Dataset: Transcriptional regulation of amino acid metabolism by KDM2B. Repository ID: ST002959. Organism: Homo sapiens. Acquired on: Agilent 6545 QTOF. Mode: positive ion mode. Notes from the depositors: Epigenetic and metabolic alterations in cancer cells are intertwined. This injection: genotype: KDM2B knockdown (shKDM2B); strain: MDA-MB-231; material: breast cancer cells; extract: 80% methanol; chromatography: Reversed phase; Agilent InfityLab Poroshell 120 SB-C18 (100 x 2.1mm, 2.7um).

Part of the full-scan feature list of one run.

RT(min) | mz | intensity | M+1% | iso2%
1.33 | 222.0968 | 7.2e5 | - | -
1.33 | 337.1596 | 5.7e5 | - | -
1.33 | 167.0311 | 4.7e5 | - | -
1.33 | 264.8519 | 3.8e5 | - | -
1.33 | 193.1306 | 3.5e5 | - | -
1.33 | 302.0369 | 3.5e5 | - | -
1.33 | 280.9697 | 3.2e5 | - | -
1.33 | 342.9704 | 2.9e5 | - | -
1.33 | 196.0023 | 2.9e5 | - | -
1.33 | 228.0212 | 2.4e5 | - | -
1.33 | 447.9886 | 2.1e5 | - | -
1.33 | 260.0524 | 2.1e5 | - | -
1.33 | 471.0582 | 1.6e5 | - | -
1.34 | 158.9635 | 1.1e6 | - | -
1.34 | 150.1122 | 7.4e5 | - | -
1.34 | 218.9191 | 5.3e5 | - | -
1.34 | 209.0585 | 4.7e5 | - | -
1.34 | 134.9962 | 3.2e5 | - | -
1.34 | 449.0763 | 3.0e5 | - | -
1.34 | 98.0602 | 2.4e5 | - | -
1.34 | 633.0075 | 1.9e5 | - | -
1.34 | 324.8076 | 1.9e5 | - | -
1.35 | 731.9917 | 5.9e5 | 22 | 25
1.35 | 266.8487 | 3.2e5 | - | -
1.35 | 351.0675 | 2.6e5 | - | -
1.35 | 178.0706 | 1.8e5 | - | -
1.35 | 241.0789 | 1.8e5 | - | -
1.37 | 330.1384 | 1.3e6 | 14 | -
1.37 | 175.0896 | 8.6e5 | - | -
1.37 | 226.9505 | 7.7e5 | - | -
1.37 | 172.0035 | 3.9e5 | - | -
1.37 | 448.9726 | 3.7e5 | - | -
1.37 | 589.0438 | 3.3e5 | - | -
1.37 | 393.0523 | 3.2e5 | - | -
1.37 | 214.0888 | 3.2e5 | - | -
1.37 | 611.0248 | 2.7e5 | - | -
1.37 | 470.9544 | 2.3e5 | - | -
1.37 | 663.0422 | 2.1e5 | - | -
1.37 | 668.0257 | 2.0e5 | - | -
1.37 | 181.0896 | 1.5e5 | - | -
1.38 | 406.1310 | 1.3e6 | 17 | -
1.38 | 189.0726 | 5.7e5 | - | -
1.38 | 426.9908 | 5.6e5 | - | -
1.38 | 132.9579 | 5.2e5 | - | -
1.38 | 384.1490 | 3.4e5 | - | -
1.38 | 285.0687 | 2.7e5 | - | -
1.38 | 641.0605 | 2.2e5 | - | -
1.39 | 263.0868 | 7.9e5 | - | -
1.39 | 365.1048 | 5.5e5 | - | -
1.39 | 625.1148 | 5.2e5 | 27 | -
1.39 | 154.0972 | 3.3e5 | - | -
1.39 | 730.2374 | 2.6e5 | - | -
1.39 | 190.1181 | 2.5e5 | - | -
1.39 | 527.1568 | 2.3e5 | - | -
1.39 | 360.1490 | 2.2e5 | - | -
1.39 | 595.9304 | 2.0e5 | - | -
1.39 | 343.1059 | 1.6e5 | - | -
1.40 | 179.1277 | 9.9e5 | 18 | -
1.40 | 238.0370 | 7.5e5 | - | -
1.40 | 343.2325 | 5.7e5 | 18 | -
1.40 | 573.9470 | 4.3e5 | 14 | -
1.40 | 546.2027 | 4.0e5 | 26 | -
1.40 | 286.1043 | 3.5e5 | - | -
1.40 | 264.1372 | 2.7e5 | - | -
1.40 | 186.0763 | 1.9e5 | - | -
1.40 | 571.9526 | 1.7e5 | - | -
1.41 | 255.0969 | 1.1e6 | 11 | -
1.41 | 134.0808 | 1.1e6 | - | -
1.41 | 877.0486 | 1.0e6 | 24 | -
1.41 | 855.0652 | 9.9e5 | 30 | -
1.41 | 215.0456 | 9.5e5 | - | -
1.41 | 173.0918 | 8.0e5 | - | -
1.41 | 569.9774 | 7.5e5 | - | -
1.41 | 357.2493 | 7.1e5 | 25 | -
1.41 | 549.9695 | 6.8e5 | - | -
1.41 | 560.0773 | 6.8e5 | 23 | -
1.41 | 242.0760 | 6.8e5 | - | -
1.41 | 547.9936 | 6.3e5 | - | -
1.41 | 172.1201 | 6.0e5 | 22 | -
1.41 | 216.0294 | 5.6e5 | - | -
1.41 | 228.0970 | 5.5e5 | - | -
1.41 | 222.9972 | 5.0e5 | - | -
1.41 | 594.9932 | 4.9e5 | - | -
1.41 | 899.0272 | 4.9e5 | - | -
1.41 | 210.0426 | 4.6e5 | - | -
1.41 | 473.1183 | 4.6e5 | - | -
1.41 | 314.0833 | 4.2e5 | - | -
1.41 | 582.0589 | 4.2e5 | - | -
1.41 | 231.0972 | 4.2e5 | - | -
1.41 | 249.1075 | 4.2e5 | - | -
1.41 | 333.1758 | 3.8e5 | - | -
1.41 | 599.9486 | 3.6e5 | - | -
1.41 | 422.0350 | 3.5e5 | - | -
1.41 | 299.0844 | 3.4e5 | - | -
1.41 | 232.0244 | 3.1e5 | - | -
1.41 | 378.1136 | 3.1e5 | - | -
1.41 | 320.1079 | 2.8e5 | - | -
1.41 | 363.1869 | 2.8e5 | - | -
1.41 | 176.0923 | 2.7e5 | - | -
1.41 | 957.0125 | 2.6e5 | - | -
1.41 | 197.0891 | 2.4e5 | - | -
1.41 | 461.0086 | 2.4e5 | - | -
1.41 | 259.0915 | 2.2e5 | - | -
1.41 | 151.6251 | 2.2e5 | - | -
1.41 | 751.0886 | 2.2e5 | - | -
1.41 | 629.9357 | 2.2e5 | - | -
1.41 | 921.0114 | 2.1e5 | - | -
1.41 | 481.9540 | 2.1e5 | - | -
1.41 | 405.0089 | 1.9e5 | - | -
1.41 | 871.0582 | 1.9e5 | - | -
1.41 | 935.0298 | 1.8e5 | - | -
1.41 | 978.9945 | 1.6e5 | - | -
1.41 | 216.6314 | 1.6e5 | - | -
1.41 | 505.9720 | 1.6e5 | - | -
1.41 | 566.9974 | 1.5e5 | - | -
1.42 | 551.9660 | 1.1e6 | 11 | -
1.42 | 526.9531 | 7.5e5 | 24 | -
1.42 | 744.0804 | 5.9e5 | 21 | -
1.42 | 219.0970 | 4.2e5 | - | -
1.42 | 110.0601 | 3.4e5 | - | -
1.42 | 257.0733 | 3.3e5 | - | -
1.42 | 372.5444 | 3.0e5 | 29 | -
1.42 | 302.2428 | 2.5e5 | - | -
1.42 | 893.0423 | 2.2e5 | - | -
1.42 | 766.0634 | 2.1e5 | - | -
1.42 | 199.0317 | 2.0e5 | - | -
1.42 | 149.0956 | 2.0e5 | - | -
1.42 | 217.1175 | 1.7e5 | - | -
1.43 | 487.9938 | 9.6e5 | 14 | -
1.43 | 628.0041 | 3.1e5 | - | -
1.43 | 565.9654 | 2.6e5 | - | -
1.43 | 509.9761 | 2.6e5 | - | -
1.43 | 250.0848 | 2.4e5 | - | -
1.43 | 774.0533 | 1.6e5 | - | -
1.45 | 280.1383 | 1.0e6 | 12 | -
1.45 | 369.0064 | 8.9e5 | 14 | -
1.45 | 258.9325 | 6.7e5 | - | -
1.45 | 293.1701 | 5.3e5 | 11 | -
1.45 | 152.0549 | 4.6e5 | - | -
1.45 | 342.0685 | 4.5e5 | - | -
1.45 | 334.9948 | 3.9e5 | - | -
1.45 | 194.9658 | 3.8e5 | - | -
1.45 | 236.9503 | 3.2e5 | - | -
1.45 | 203.2227 | 3.1e5 | - | -
1.45 | 276.9692 | 2.9e5 | - | -
1.45 | 467.1364 | 2.7e5 | - | -
1.45 | 356.9773 | 2.7e5 | - | -
1.45 | 172.9842 | 2.5e5 | - | -
1.45 | 462.1800 | 2.1e5 | - | -
1.45 | 234.9528 | 2.1e5 | - | -
1.45 | 316.8909 | 1.6e5 | - | -
1.46 | 245.1122 | 7.0e5 | - | -
1.46 | 298.9508 | 6.1e5 | - | -
1.46 | 320.9325 | 3.5e5 | - | -
1.46 | 487.1153 | 1.9e5 | - | -
1.46 | 268.9608 | 1.7e5 | - | -
1.46 | 224.1276 | 1.7e5 | - | -
1.47 | 260.9298 | 1.8e5 | - | -
1.48 | 207.0429 | 1.3e6 | - | -
1.48 | 244.0918 | 1.2e6 | - | -
1.48 | 229.0246 | 9.4e5 | - | -
1.48 | 114.0662 | 8.9e5 | - | -
1.48 | 112.0505 | 5.2e5 | - | -
1.48 | 205.1179 | 3.2e5 | - | -
1.48 | 186.0157 | 1.7e5 | - | -
1.49 | 106.0499 | 1.2e6 | - | -
1.49 | 484.2754 | 8.6e5 | 23 | -
1.49 | 156.1014 | 4.9e5 | - | -
1.49 | 252.1008 | 3.1e5 | - | -
1.49 | 89.0794 | 2.8e5 | - | -
1.49 | 111.0440 | 2.4e5 | - | -
1.49 | 464.3721 | 2.0e5 | - | -
1.49 | 249.9824 | 1.9e5 | - | -
1.49 | 290.0004 | 1.9e5 | - | -
1.50 | 235.9959 | 7.7e5 | - | -
1.50 | 193.0354 | 6.8e5 | - | -
1.51 | 208.0268 | 1.1e6 | 7 | -
1.51 | 217.0675 | 6.9e5 | - | -
1.51 | 230.0090 | 5.9e5 | - | -
1.51 | 212.1120 | 3.9e5 | - | -
1.51 | 227.0632 | 3.1e5 | - | -
1.51 | 310.0521 | 2.7e5 | - | -
1.51 | 257.9778 | 2.7e5 | - | -
1.53 | 150.9684 | 9.5e5 | - | -
1.53 | 606.9184 | 7.8e5 | 18 | -
1.53 | 254.5885 | 4.0e5 | - | -
1.53 | 288.1951 | 3.4e5 | - | -
1.53 | 508.1707 | 3.3e5 | 22 | -
1.53 | 158.0960 | 3.3e5 | - | -
1.53 | 511.9928 | 2.0e5 | - | -
1.53 | 197.0526 | 1.9e5 | - | -
1.53 | 113.0598 | 1.9e5 | - | -
1.53 | 157.1220 | 1.7e5 | - | -
1.54 | 361.1819 | 1.4e6 | 14 | -
1.54 | 196.0730 | 7.7e5 | - | -
1.54 | 468.0290 | 5.2e5 | - | -
1.54 | 695.1317 | 4.0e5 | - | -
1.54 | 490.0104 | 3.2e5 | - | -
1.54 | 386.0252 | 2.3e5 | - | -
1.54 | 717.1160 | 2.1e5 | - | -
